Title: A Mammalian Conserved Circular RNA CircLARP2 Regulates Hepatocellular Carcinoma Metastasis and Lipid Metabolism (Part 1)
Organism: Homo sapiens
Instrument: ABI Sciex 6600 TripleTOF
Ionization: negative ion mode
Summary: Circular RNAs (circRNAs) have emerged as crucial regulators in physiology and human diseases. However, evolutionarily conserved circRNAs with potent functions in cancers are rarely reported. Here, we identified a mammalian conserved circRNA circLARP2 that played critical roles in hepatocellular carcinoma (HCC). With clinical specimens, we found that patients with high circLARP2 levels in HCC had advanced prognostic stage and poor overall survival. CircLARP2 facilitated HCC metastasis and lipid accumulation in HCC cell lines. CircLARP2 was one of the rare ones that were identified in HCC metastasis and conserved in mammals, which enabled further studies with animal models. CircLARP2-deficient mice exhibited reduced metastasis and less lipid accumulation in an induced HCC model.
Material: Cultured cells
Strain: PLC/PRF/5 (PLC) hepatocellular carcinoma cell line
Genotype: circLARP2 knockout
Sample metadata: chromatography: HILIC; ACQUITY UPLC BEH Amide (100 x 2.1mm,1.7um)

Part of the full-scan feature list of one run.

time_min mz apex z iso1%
14.70 1046.7769 3.9e6 1 64
14.72 942.7210 3.0e6 1 59
14.74 890.6894 1.2e6 1 55
14.79 242.9442 1.5e6 - -
14.81 916.7052 6.2e6 1 57
14.81 984.6930 1.3e6 1 55
14.82 887.7262 6.2e6 1 57
14.82 955.7139 1.6e6 1 60
14.97 678.6438 2.3e6 1 48
15.00 682.6386 1.5e6 1 45
15.02 710.6256 2.1e6 - -
15.02 652.6276 1.2e6 1 45
15.04 720.6542 7.4e6 1 53
15.06 828.6521 2.7e6 1 59
15.09 952.7101 1.2e6 1 53
15.11 884.7229 7.0e6 1 53
15.11 838.7174 1.3e6 1 56
15.13 694.6380 1.8e8 1 49
15.13 648.6322 2.4e7 1 50
15.13 684.6094 1.3e7 1 48
15.13 711.6282 5.3e6 1 48
15.13 1344.2769 3.3e6 1 100
15.14 762.6257 3.8e6 1 54
15.14 808.6156 1.6e6 1 54
15.19 248.9613 1.7e6 1 6
15.19 316.9491 1.6e6 - -
15.43 1343.9081 2.2e6 1 86
15.44 696.6542 6.4e6 1 49
15.44 686.6259 2.2e6 1 48
15.52 1369.9230 3.3e6 1 81
15.57 708.6542 5.4e6 1 50
15.57 698.6256 2.2e6 1 50
15.62 1395.9387 2.7e6 1 82
15.66 944.7364 1.7e6 1 60
15.68 1011.8154 1.9e6 1 66
15.86 680.6589 3.8e6 1 49
15.93 722.6695 5.4e6 1 53
15.93 1345.9221 3.0e6 1 82
15.93 712.6408 2.3e6 1 49
15.93 1422.9543 1.3e6 - -
15.95 1393.9193 4.0e6 1 83
15.97 1371.9371 1.8e7 1 86
16.00 1448.9700 1.3e6 - -
16.04 1397.9523 2.2e7 1 86
16.04 1419.9346 4.3e6 1 84
16.11 1423.9685 1.2e7 1 86
16.13 1445.9508 2.9e6 1 87
16.20 1385.9532 5.5e6 1 85
16.20 1449.9850 3.6e6 1 92
16.20 1407.9355 1.4e6 1 83
16.25 1411.9692 4.8e6 1 86
16.25 1013.8304 2.8e6 1 65
16.33 1437.9879 1.7e6 1 82
16.36 1373.9528 7.7e6 1 84
16.38 1399.9680 4.1e7 1 88
16.38 1421.9504 5.2e6 1 88
16.43 1425.9834 3.8e7 1 88
16.45 1447.9657 4.7e6 1 87
16.50 1451.9992 1.2e7 1 89
16.52 1473.9815 2.0e6 1 98
16.56 1387.9684 2.4e6 1 83
16.58 1413.9844 9.1e6 1 88
16.58 1435.9665 2.0e6 1 87
16.58 231.9320 1.8e6 - -
16.59 1478.0171 1.4e6 1 92
16.63 1440.0002 4.9e6 1 88
16.70 1423.9661 2.1e6 1 85
16.72 1401.9837 1.3e7 1 85
16.72 1375.9682 2.7e6 1 87
16.74 1427.9995 3.5e7 1 87
16.74 1449.9814 4.6e6 1 84
16.79 1454.0149 1.6e7 1 88
16.81 1475.9973 2.4e6 1 97
16.86 1480.0317 1.4e6 1 85
16.88 1416.0002 2.4e6 1 82
16.90 1442.0158 4.7e6 1 90
17.02 1403.9994 7.7e6 1 87
17.04 1456.0304 1.1e7 1 87
17.04 1430.0148 8.6e6 1 87
17.04 1478.0128 2.1e6 1 92
17.04 1453.0011 1.6e6 - -
17.06 1121.9241 1.4e6 1 74
17.09 1095.9085 2.7e6 1 70
17.38 1123.9402 2.3e6 1 72
17.40 1097.9244 2.3e6 1 70
17.44 235.9267 2.1e6 - -
17.58 903.7692 2.3e6 1 62
17.58 929.7849 2.0e6 1 64
17.60 206.9728 1.6e6 1 5
17.85 931.8007 1.4e6 1 65
21.17 306.9204 1.2e6 1 6
21.21 248.9613 4.6e6 - -
21.26 316.9491 6.1e6 - -
21.26 384.9369 4.7e6 1 7
21.26 452.9248 4.3e6 1 8
21.26 520.9122 3.7e6 1 9
21.26 588.9001 3.1e6 1 9
21.26 656.8880 2.0e6 1 14
21.26 724.8759 1.7e6 1 15
